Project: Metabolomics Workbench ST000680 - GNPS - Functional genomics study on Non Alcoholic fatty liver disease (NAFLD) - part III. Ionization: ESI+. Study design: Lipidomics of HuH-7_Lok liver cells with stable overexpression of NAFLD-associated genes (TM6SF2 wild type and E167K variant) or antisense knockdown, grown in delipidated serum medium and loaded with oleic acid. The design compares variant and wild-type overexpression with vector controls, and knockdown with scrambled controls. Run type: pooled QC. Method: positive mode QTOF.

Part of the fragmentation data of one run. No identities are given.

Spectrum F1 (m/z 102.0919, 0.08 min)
Masse 60.0451, Int. 100
Masse 60.0816, Int. 11
Masse 102.0889, Int. 75

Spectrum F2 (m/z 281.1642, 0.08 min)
Masse 93.0336, Int. 3
Masse 100.9760, Int. 2
Masse 121.0278, Int. 6
Masse 122.0347, Int. 2
Masse 123.0361, Int. 4
Masse 149.0232, Int. 50
Masse 150.0253, Int. 85
Masse 151.0278, Int. 100
Masse 205.0844, Int. 3
Masse 206.0843, Int. 9
Masse 207.0934, Int. 23
Masse 220.9245, Int. 3
Masse 281.1661, Int. 29

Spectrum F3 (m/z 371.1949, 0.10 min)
Masse 57.0719, Int. 4
Masse 59.0627, Int. 89
Masse 88.1094, Int. 4
Masse 101.0580, Int. 20
Masse 111.0432, Int. 6
Masse 129.0582, Int. 8
Masse 241.1765, Int. 6
Masse 244.9304, Int. 8
Masse 268.2566, Int. 7
Masse 268.9743, Int. 28
Masse 326.9298, Int. 4
Masse 353.3258, Int. 15
Masse 354.3400, Int. 6
Masse 371.1985, Int. 100

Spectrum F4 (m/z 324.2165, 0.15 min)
Masse 149.0228, Int. 46
Masse 205.0831, Int. 19
Masse 221.9852, Int. 3
Masse 223.1048, Int. 5
Masse 238.9154, Int. 4
Masse 245.8789, Int. 3
Masse 264.0131, Int. 3
Masse 265.0346, Int. 3
Masse 279.1049, Int. 8
Masse 279.1595, Int. 50
Masse 289.1656, Int. 2
Masse 289.1728, Int. 7
Masse 307.2412, Int. 13
Masse 324.2162, Int. 100

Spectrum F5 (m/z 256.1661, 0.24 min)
Masse 59.0523, Int. 10
Masse 77.0362, Int. 3
Masse 84.0779, Int. 5
Masse 85.0375, Int. 4
Masse 89.0574, Int. 7
Masse 105.0309, Int. 25
Masse 113.9472, Int. 8
Masse 127.0819, Int. 18
Masse 133.0810, Int. 6
Masse 154.9715, Int. 15
Masse 163.0701, Int. 86
Masse 214.1456, Int. 11
Masse 215.0168, Int. 3
Masse 239.1315, Int. 100

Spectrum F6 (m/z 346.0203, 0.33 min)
Masse 115.1197, Int. 28
Masse 172.9816, Int. 12
Masse 194.0176, Int. 16
Masse 196.0330, Int. 23
Masse 198.0114, Int. 10
Masse 214.0430, Int. 50
Masse 240.0227, Int. 15
Masse 242.0015, Int. 21
Masse 256.0176, Int. 14
Masse 258.0295, Int. 22
Masse 284.0110, Int. 69
Masse 285.9897, Int. 17
Masse 302.0203, Int. 100
Masse 327.9990, Int. 14

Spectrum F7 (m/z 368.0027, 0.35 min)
Masse 164.9572, Int. 5
Masse 226.0568, Int. 2
Masse 234.0207, Int. 3
Masse 236.0317, Int. 5
Masse 270.0465, Int. 2
Masse 278.0052, Int. 19
Masse 288.0540, Int. 4
Masse 307.9785, Int. 2
Masse 321.9974, Int. 7
Masse 324.0091, Int. 4
Masse 332.0470, Int. 20
Masse 340.0498, Int. 2
Masse 351.2220, Int. 2
Masse 368.0008, Int. 100

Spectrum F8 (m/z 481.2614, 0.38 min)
Masse 112.8948, Int. 2
Masse 136.9394, Int. 100
Masse 202.9701, Int. 9
Masse 218.9422, Int. 72
Masse 234.9165, Int. 19
Masse 284.9720, Int. 7
Masse 300.9456, Int. 68
Masse 316.9197, Int. 75
Masse 317.1142, Int. 6
Masse 382.9462, Int. 15
Masse 398.9207, Int. 12
Masse 444.9143, Int. 6
Masse 481.2588, Int. 72

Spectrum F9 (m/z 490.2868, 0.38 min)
Masse 112.8945, Int. 70
Masse 114.8921, Int. 51
Masse 136.9378, Int. 32
Masse 212.8733, Int. 20
Masse 268.8272, Int. 29
Masse 292.8753, Int. 52
Masse 294.8738, Int. 100
Masse 308.8504, Int. 31
Masse 310.8459, Int. 73
Masse 318.9186, Int. 18
Masse 332.8873, Int. 21
Masse 392.8448, Int. 25
Masse 408.1196, Int. 20
Masse 431.1159, Int. 22

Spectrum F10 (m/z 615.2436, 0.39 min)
Masse 112.8947, Int. 17
Masse 114.8926, Int. 10
Masse 136.9409, Int. 12
Masse 270.8326, Int. 8
Masse 292.8740, Int. 20
Masse 294.8695, Int. 13
Masse 316.9158, Int. 8
Masse 318.9168, Int. 8
Masse 434.8250, Int. 6
Masse 450.9879, Int. 8
Masse 516.8736, Int. 10
Masse 516.9940, Int. 7
Masse 597.2275, Int. 12
Masse 615.2427, Int. 100

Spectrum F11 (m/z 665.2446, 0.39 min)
Masse 112.8968, Int. 63
Masse 136.9390, Int. 56
Masse 234.9183, Int. 38
Masse 292.8732, Int. 98
Masse 294.8726, Int. 65
Masse 315.1346, Int. 41
Masse 316.9185, Int. 54
Masse 332.8993, Int. 37
Masse 468.7758, Int. 44
Masse 566.7507, Int. 100
Masse 566.9223, Int. 70
Masse 566.9723, Int. 52
Masse 605.2214, Int. 76
Masse 647.2247, Int. 51

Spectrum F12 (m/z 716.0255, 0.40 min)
Masse 112.8947, Int. 34
Masse 136.9390, Int. 47
Masse 218.9421, Int. 29
Masse 234.9168, Int. 60
Masse 270.8304, Int. 30
Masse 292.8738, Int. 100
Masse 294.8719, Int. 59
Masse 296.8723, Int. 25
Masse 308.8491, Int. 35
Masse 316.9193, Int. 59
Masse 332.8906, Int. 45
Masse 498.8999, Int. 28
Masse 617.8209, Int. 63
Masse 617.9594, Int. 36

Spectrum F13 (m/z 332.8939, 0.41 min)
Masse 136.9397, Int. 100
Masse 234.9163, Int. 77
Masse 332.8937, Int. 34

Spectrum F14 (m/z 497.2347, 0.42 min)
Masse 136.9400, Int. 42
Masse 218.9427, Int. 32
Masse 234.9164, Int. 25
Masse 300.9460, Int. 15
Masse 316.9193, Int. 49
Masse 332.8931, Int. 10
Masse 398.9215, Int. 19
Masse 414.8967, Int. 4
Masse 497.2350, Int. 100

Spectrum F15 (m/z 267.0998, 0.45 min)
Masse 94.9279, Int. 2
Masse 98.9887, Int. 1
Masse 123.0792, Int. 1
Masse 135.0834, Int. 1
Masse 166.9525, Int. 3
Masse 168.9481, Int. 3
Masse 179.0376, Int. 1
Masse 185.0244, Int. 1
Masse 221.1940, Int. 1
Masse 231.1307, Int. 1
Masse 235.1412, Int. 1
Masse 249.1777, Int. 2
Masse 249.1985, Int. 1
Masse 267.1000, Int. 100

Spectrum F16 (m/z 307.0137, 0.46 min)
Masse 136.9447, Int. 2
Masse 143.0866, Int. 1
Masse 166.9454, Int. 2
Masse 167.0783, Int. 1
Masse 167.0901, Int. 1
Masse 198.1160, Int. 1
Masse 209.0553, Int. 3
Masse 224.1884, Int. 2
Masse 225.0433, Int. 4
Masse 225.0891, Int. 9
Masse 247.1293, Int. 6
Masse 272.1925, Int. 2
Masse 290.1083, Int. 3
Masse 307.0133, Int. 100

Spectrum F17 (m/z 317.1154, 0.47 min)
Masse 136.9398, Int. 52
Masse 218.9417, Int. 26
Masse 234.9174, Int. 11
Masse 317.1146, Int. 100

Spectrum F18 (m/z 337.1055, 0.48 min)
Masse 59.0621, Int. 12
Masse 96.9283, Int. 3
Masse 136.9383, Int. 8
Masse 138.9393, Int. 7
Masse 178.8746, Int. 3
Masse 238.9214, Int. 10
Masse 239.0653, Int. 3
Masse 239.1036, Int. 4
Masse 255.0974, Int. 6
Masse 255.1352, Int. 5
Masse 277.0672, Int. 12
Masse 292.8867, Int. 4
Masse 319.1601, Int. 4
Masse 337.1042, Int. 100

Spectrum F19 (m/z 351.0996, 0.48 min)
Masse 112.8952, Int. 3
Masse 136.9386, Int. 5
Masse 252.9235, Int. 2
Masse 253.0875, Int. 4
Masse 253.1140, Int. 4
Masse 268.9898, Int. 2
Masse 269.0489, Int. 3
Masse 269.0822, Int. 3
Masse 269.1021, Int. 2
Masse 269.1189, Int. 6
Masse 291.0055, Int. 2
Masse 291.1109, Int. 3
Masse 307.0211, Int. 2
Masse 351.1014, Int. 100

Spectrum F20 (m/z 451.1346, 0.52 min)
Masse 331.1212, Int. 12
Masse 331.1437, Int. 20
Masse 340.2760, Int. 11
Masse 353.1405, Int. 20
Masse 353.1750, Int. 14
Masse 353.1863, Int. 15
Masse 368.8689, Int. 10
Masse 369.1622, Int. 13
Masse 377.0953, Int. 16
Masse 390.9825, Int. 100
Masse 391.1127, Int. 9
Masse 415.3000, Int. 52
Masse 416.3060, Int. 13
Masse 434.1717, Int. 13

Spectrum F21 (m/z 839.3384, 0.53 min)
Masse 425.1356, Int. 44
Masse 453.1665, Int. 100
Masse 839.3402, Int. 18

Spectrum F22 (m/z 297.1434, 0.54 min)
Masse 105.0681, Int. 2
Masse 121.1049, Int. 3
Masse 133.0631, Int. 22
Masse 149.0220, Int. 40
Masse 150.0257, Int. 36
Masse 205.0903, Int. 4
Masse 206.0872, Int. 11
Masse 261.1885, Int. 2
Masse 265.1399, Int. 4
Masse 279.1179, Int. 3
Masse 279.1952, Int. 5
Masse 279.2311, Int. 9
Masse 280.1607, Int. 19
Masse 297.1416, Int. 100

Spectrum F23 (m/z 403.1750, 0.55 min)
Masse 59.0624, Int. 13
Masse 119.0492, Int. 90
Masse 249.1142, Int. 17
Masse 265.1034, Int. 16
Masse 267.1290, Int. 22
Masse 283.1165, Int. 100
Masse 343.0606, Int. 35
Masse 350.2783, Int. 15
Masse 357.2481, Int. 17
Masse 368.2365, Int. 15
Masse 373.1013, Int. 15
Masse 385.2853, Int. 13
Masse 386.3022, Int. 13
Masse 387.1781, Int. 74

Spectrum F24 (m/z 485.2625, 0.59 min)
Masse 69.0426, Int. 1
Masse 71.0617, Int. 31
Masse 98.9763, Int. 1
Masse 185.0124, Int. 1
Masse 283.1734, Int. 5
Masse 414.3005, Int. 3
Masse 425.1373, Int. 2
Masse 425.1693, Int. 1
Masse 468.3332, Int. 2
Masse 468.3676, Int. 1
Masse 485.2642, Int. 100

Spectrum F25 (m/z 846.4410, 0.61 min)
Masse 119.0854, Int. 12
Masse 135.0800, Int. 4
Masse 281.1382, Int. 9
Masse 295.1177, Int. 3
Masse 397.2003, Int. 3
Masse 415.2111, Int. 100
Masse 432.2377, Int. 51
Masse 846.4432, Int. 24

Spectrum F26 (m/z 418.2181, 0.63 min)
Masse 88.1134, Int. 1
Masse 119.0468, Int. 3
Masse 119.0853, Int. 32
Masse 120.0881, Int. 32
Masse 121.0917, Int. 10
Masse 122.0983, Int. 2
Masse 129.0521, Int. 2
Masse 135.0780, Int. 3
Masse 136.0834, Int. 2
Masse 137.0899, Int. 4
Masse 283.1336, Int. 1
Masse 383.2184, Int. 2
Masse 401.2412, Int. 3
Masse 418.2216, Int. 100

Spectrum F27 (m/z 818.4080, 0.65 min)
Masse 119.0853, Int. 12
Masse 135.0794, Int. 3
Masse 281.1348, Int. 6
Masse 387.1841, Int. 28
Masse 404.2084, Int. 10
Masse 415.2103, Int. 100
Masse 432.2371, Int. 60
Masse 818.4132, Int. 46

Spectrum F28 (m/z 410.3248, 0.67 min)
Masse 195.1273, Int. 4
Masse 215.1771, Int. 3
Masse 243.2106, Int. 3
Masse 247.1687, Int. 2
Masse 321.2553, Int. 3
Masse 339.2687, Int. 7
Masse 357.2754, Int. 100
Masse 375.2908, Int. 12
Masse 393.2984, Int. 3
Masse 410.3270, Int. 34

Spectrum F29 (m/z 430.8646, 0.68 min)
Masse 107.0861, Int. 4
Masse 119.0850, Int. 23
Masse 129.0526, Int. 6
Masse 133.0638, Int. 51
Masse 135.0758, Int. 7
Masse 151.0763, Int. 4
Masse 269.1726, Int. 5
Masse 279.1203, Int. 19
Masse 281.1385, Int. 10
Masse 297.1361, Int. 48
Masse 395.2846, Int. 6
Masse 413.1753, Int. 5
Masse 414.2014, Int. 23
Masse 415.2116, Int. 100

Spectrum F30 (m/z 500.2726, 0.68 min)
Masse 86.0712, Int. 26
Masse 279.2378, Int. 8
Masse 297.2435, Int. 6
Masse 331.2608, Int. 6
Masse 371.2228, Int. 12
Masse 371.2409, Int. 6
Masse 387.3253, Int. 11
Masse 401.3366, Int. 11
Masse 411.3270, Int. 11
Masse 429.3351, Int. 46
Masse 447.3457, Int. 64
Masse 465.3558, Int. 59
Masse 483.3594, Int. 66
Masse 500.2781, Int. 100

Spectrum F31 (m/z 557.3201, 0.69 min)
Masse 143.0826, Int. 5
Masse 143.1151, Int. 100
Masse 143.1525, Int. 50
Masse 229.0581, Int. 13
Masse 279.1606, Int. 3
Masse 363.1345, Int. 26
Masse 437.1823, Int. 9
Masse 437.1995, Int. 16
Masse 475.1539, Int. 6
Masse 497.2005, Int. 92
Masse 497.2330, Int. 14
Masse 497.2568, Int. 3
Masse 498.2093, Int. 4
Masse 557.3216, Int. 82

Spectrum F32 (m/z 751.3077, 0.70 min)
Masse 337.1022, Int. 10
Masse 437.1927, Int. 100
Masse 453.1658, Int. 3
Masse 751.3065, Int. 19

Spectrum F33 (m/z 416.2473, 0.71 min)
Masse 91.0537, Int. 2
Masse 107.0850, Int. 3
Masse 117.0691, Int. 2
Masse 119.0851, Int. 100
Masse 120.0884, Int. 63
Masse 133.0640, Int. 3
Masse 135.0796, Int. 13
Masse 136.0830, Int. 8
Masse 281.1373, Int. 3
Masse 282.1407, Int. 6
Masse 296.1211, Int. 2
Masse 398.2030, Int. 3

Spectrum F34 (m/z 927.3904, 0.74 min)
Masse 453.1570, Int. 15
Masse 513.1766, Int. 100
Masse 867.3603, Int. 36
Masse 927.3835, Int. 64

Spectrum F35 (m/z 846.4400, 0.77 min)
Masse 119.0853, Int. 10
Masse 135.0801, Int. 3
Masse 281.1380, Int. 7
Masse 415.2114, Int. 100
Masse 432.2386, Int. 35
Masse 846.4434, Int. 18

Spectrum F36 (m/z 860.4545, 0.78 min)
Masse 119.0870, Int. 7
Masse 133.0996, Int. 4
Masse 281.1374, Int. 5
Masse 295.1582, Int. 5
Masse 415.2072, Int. 29
Masse 429.2256, Int. 100
Masse 432.2379, Int. 15
Masse 445.2396, Int. 3
Masse 445.2615, Int. 3
Masse 446.2511, Int. 69
Masse 473.2665, Int. 9
Masse 474.2619, Int. 9
Masse 474.2836, Int. 5
Masse 860.4579, Int. 18

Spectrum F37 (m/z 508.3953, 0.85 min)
Masse 163.1479, Int. 3
Masse 223.1680, Int. 7
Masse 230.2471, Int. 100
Masse 249.1848, Int. 8
Masse 267.2042, Int. 4
Masse 341.2422, Int. 3
Masse 377.2664, Int. 4
Masse 379.2748, Int. 4
Masse 437.3394, Int. 12
Masse 449.1514, Int. 4
Masse 455.3457, Int. 15
Masse 473.3595, Int. 50
Masse 491.2660, Int. 4
Masse 491.3736, Int. 27

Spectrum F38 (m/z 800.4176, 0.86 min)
Masse 119.0854, Int. 8
Masse 135.0805, Int. 3
Masse 281.1411, Int. 5
Masse 313.1185, Int. 10
Masse 369.1817, Int. 55
Masse 386.2080, Int. 29
Masse 397.2009, Int. 3
Masse 415.2112, Int. 100
Masse 432.2391, Int. 32
Masse 449.1420, Int. 6
Masse 522.2365, Int. 4
Masse 800.4059, Int. 26

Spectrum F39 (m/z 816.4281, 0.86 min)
Masse 119.0850, Int. 10
Masse 133.0634, Int. 10
Masse 251.1275, Int. 51
Masse 281.1350, Int. 4
Masse 367.2057, Int. 4
Masse 385.1976, Int. 36
Masse 397.1953, Int. 3
Masse 402.2300, Int. 38
Masse 415.2103, Int. 100
Masse 419.1851, Int. 5
Masse 432.2363, Int. 36
Masse 453.1739, Int. 5
Masse 474.2730, Int. 4
Masse 816.4245, Int. 60

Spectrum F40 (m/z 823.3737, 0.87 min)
Masse 407.1819, Int. 5
Masse 408.1832, Int. 9
Masse 409.1740, Int. 36
Masse 437.1932, Int. 100
Masse 438.1935, Int. 13
Masse 439.1982, Int. 7
Masse 453.1653, Int. 14
Masse 454.1661, Int. 4
Masse 455.1639, Int. 8
Masse 455.1908, Int. 2
Masse 823.3835, Int. 74

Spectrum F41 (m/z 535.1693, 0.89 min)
Masse 256.9669, Int. 4
Masse 437.1838, Int. 6
Masse 437.2068, Int. 3
Masse 453.1669, Int. 100
Masse 475.1458, Int. 22
Masse 475.2642, Int. 3
Masse 499.3849, Int. 5
Masse 517.3784, Int. 3
Masse 518.2515, Int. 6
Masse 535.1711, Int. 52

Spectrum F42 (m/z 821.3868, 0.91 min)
Masse 407.1821, Int. 71
Masse 407.2508, Int. 3
Masse 423.1519, Int. 2
Masse 437.1906, Int. 100
Masse 453.1657, Int. 24
Masse 479.2450, Int. 4
Masse 543.1600, Int. 2
Masse 821.3818, Int. 54

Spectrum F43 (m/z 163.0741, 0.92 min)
Masse 51.0249, Int. 6
Masse 77.0403, Int. 58
Masse 105.0333, Int. 100
Masse 163.0765, Int. 94

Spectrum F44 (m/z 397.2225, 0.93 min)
Masse 91.0520, Int. 4
Masse 107.0857, Int. 4
Masse 119.0856, Int. 100
Masse 133.0638, Int. 11
Masse 135.0784, Int. 11
Masse 156.0921, Int. 5
Masse 171.1086, Int. 5
Masse 199.1118, Int. 4
Masse 207.0939, Int. 5
Masse 207.1041, Int. 8
Masse 247.1345, Int. 7
Masse 263.1275, Int. 24
Masse 337.2022, Int. 6
Masse 362.2629, Int. 5

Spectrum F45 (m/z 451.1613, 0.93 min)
Masse 119.0877, Int. 5
Masse 175.0137, Int. 4
Masse 321.0269, Int. 4
Masse 331.1278, Int. 15
Masse 331.1457, Int. 4
Masse 337.1205, Int. 4
Masse 339.0384, Int. 3
Masse 377.0855, Int. 7
Masse 387.1960, Int. 5
Masse 395.1007, Int. 24
Masse 433.1616, Int. 3
Masse 434.1740, Int. 13
Masse 434.1971, Int. 6
Masse 451.1594, Int. 100

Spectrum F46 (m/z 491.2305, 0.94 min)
Masse 59.0623, Int. 16
Masse 119.0849, Int. 1
Masse 323.2833, Int. 4
Masse 357.2715, Int. 1
Masse 371.2040, Int. 6
Masse 413.3324, Int. 3
Masse 419.3312, Int. 2
Masse 431.2238, Int. 2
Masse 431.3425, Int. 1
Masse 432.2121, Int. 6
Masse 432.2289, Int. 1
Masse 456.2560, Int. 3
Masse 473.3645, Int. 12
Masse 491.2301, Int. 100

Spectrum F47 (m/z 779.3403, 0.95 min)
Masse 274.2769, Int. 2
Masse 365.1360, Int. 85
Masse 381.1046, Int. 5
Masse 436.1516, Int. 3
Masse 437.1920, Int. 100
Masse 779.3309, Int. 38

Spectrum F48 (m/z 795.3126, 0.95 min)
Masse 381.1101, Int. 26
Masse 381.2388, Int. 3
Masse 437.1823, Int. 4
Masse 453.1647, Int. 100

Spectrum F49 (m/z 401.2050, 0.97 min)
Masse 59.0627, Int. 65
Masse 88.1123, Int. 21
Masse 89.1160, Int. 6
Masse 133.0647, Int. 5
Masse 134.0694, Int. 3
Masse 159.1100, Int. 2
Masse 187.1129, Int. 2
Masse 234.1229, Int. 5
Masse 334.2402, Int. 1
Masse 341.0910, Int. 2
Masse 348.2997, Int. 2
Masse 366.3135, Int. 6
Masse 384.2031, Int. 5
Masse 401.2065, Int. 100

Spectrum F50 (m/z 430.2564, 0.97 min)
Masse 88.1119, Int. 75
Masse 115.0737, Int. 15
Masse 133.0623, Int. 19
Masse 135.0767, Int. 4
Masse 251.1256, Int. 10
Masse 263.1240, Int. 3
Masse 279.1255, Int. 9
Masse 313.1448, Int. 4
Masse 363.3118, Int. 3
Masse 395.3246, Int. 6
Masse 413.1950, Int. 18
Masse 413.2324, Int. 27
Masse 413.3329, Int. 3
Masse 430.2569, Int. 100

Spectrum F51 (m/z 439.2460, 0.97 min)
Masse 83.0469, Int. 12
Masse 111.0500, Int. 5
Masse 113.0635, Int. 3
Masse 117.0687, Int. 8
Masse 119.0860, Int. 100
Masse 133.0641, Int. 21
Masse 171.1095, Int. 4
Masse 229.1202, Int. 6
Masse 261.1101, Int. 42
Masse 263.1255, Int. 5
Masse 303.1160, Int. 4
Masse 403.3163, Int. 9
Masse 421.3211, Int. 6
Masse 439.2511, Int. 87

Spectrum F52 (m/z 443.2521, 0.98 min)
Masse 59.0627, Int. 23
Masse 100.1138, Int. 1
Masse 101.1049, Int. 1
Masse 102.1299, Int. 1
Masse 119.0833, Int. 3
Masse 119.0916, Int. 1
Masse 147.1226, Int. 1
Masse 361.3344, Int. 2
Masse 383.1664, Int. 1
Masse 389.3380, Int. 12
Masse 398.2157, Int. 1
Masse 407.3532, Int. 7
Masse 425.3526, Int. 5
Masse 443.2560, Int. 100

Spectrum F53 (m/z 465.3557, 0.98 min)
Masse 59.0615, Int. 13
Masse 69.0464, Int. 8
Masse 301.1382, Int. 6
Masse 317.2543, Int. 7
Masse 327.2673, Int. 7
Masse 349.0940, Int. 22
Masse 405.1575, Int. 28
Masse 405.1861, Int. 18
Masse 411.3131, Int. 9
Masse 411.3387, Int. 11
Masse 429.3468, Int. 51
Masse 430.2527, Int. 8
Masse 447.3460, Int. 90
Masse 465.3497, Int. 100

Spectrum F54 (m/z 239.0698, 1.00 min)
Masse 95.0886, Int. 16
Masse 155.0459, Int. 14
Masse 155.0898, Int. 14
Masse 163.0762, Int. 100
Masse 193.1647, Int. 5
Masse 239.0737, Int. 46

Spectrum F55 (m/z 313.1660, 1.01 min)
Masse 65.0407, Int. 2
Masse 91.0548, Int. 71
Masse 149.0227, Int. 100
Masse 205.0849, Int. 28
Masse 239.0705, Int. 4

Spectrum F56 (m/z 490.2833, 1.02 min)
Masse 104.1060, Int. 3
Masse 146.9810, Int. 4
Masse 184.0668, Int. 2
Masse 279.1130, Int. 2
Masse 285.2450, Int. 8
Masse 387.1921, Int. 2
Masse 431.2126, Int. 41
Masse 437.3588, Int. 4
Masse 441.2688, Int. 2
Masse 455.2520, Int. 6
Masse 455.3363, Int. 5
Masse 472.3430, Int. 3
Masse 473.2529, Int. 4
Masse 490.2856, Int. 100

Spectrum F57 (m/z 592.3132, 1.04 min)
Masse 88.1133, Int. 4
Masse 178.1204, Int. 6
Masse 274.2727, Int. 3
Masse 279.0984, Int. 2
Masse 280.2822, Int. 4
Masse 512.3898, Int. 1
Masse 512.4103, Int. 5
Masse 512.4276, Int. 2
Masse 530.1086, Int. 3
Masse 532.2376, Int. 2
Masse 532.2933, Int. 6
Masse 575.1183, Int. 2
Masse 575.3553, Int. 8
Masse 592.3073, Int. 100

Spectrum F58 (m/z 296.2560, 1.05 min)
Masse 121.0284, Int. 3
Masse 149.0229, Int. 100
Masse 205.0862, Int. 14
Masse 279.1573, Int. 22
Masse 296.2556, Int. 14

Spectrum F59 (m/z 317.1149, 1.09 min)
Masse 95.0867, Int. 3
Masse 98.1047, Int. 2
Masse 147.1174, Int. 3
Masse 181.1692, Int. 2
Masse 236.2392, Int. 3
Masse 246.2322, Int. 6
Masse 254.2718, Int. 2
Masse 256.9633, Int. 8
Masse 264.2430, Int. 3
Masse 281.2451, Int. 8
Masse 282.2482, Int. 59
Masse 299.2526, Int. 3
Masse 300.2630, Int. 34
Masse 317.1146, Int. 100

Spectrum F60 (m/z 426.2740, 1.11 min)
Masse 88.1142, Int. 100
Masse 119.0835, Int. 70
Masse 123.0533, Int. 26
Masse 135.0833, Int. 21
Masse 149.0250, Int. 29
Masse 160.1227, Int. 30
Masse 205.0803, Int. 34
Masse 275.1240, Int. 20
Masse 313.1466, Int. 21
Masse 345.2461, Int. 33
Masse 391.2779, Int. 23
Masse 409.1860, Int. 48
Masse 409.2107, Int. 36
Masse 409.2671, Int. 24
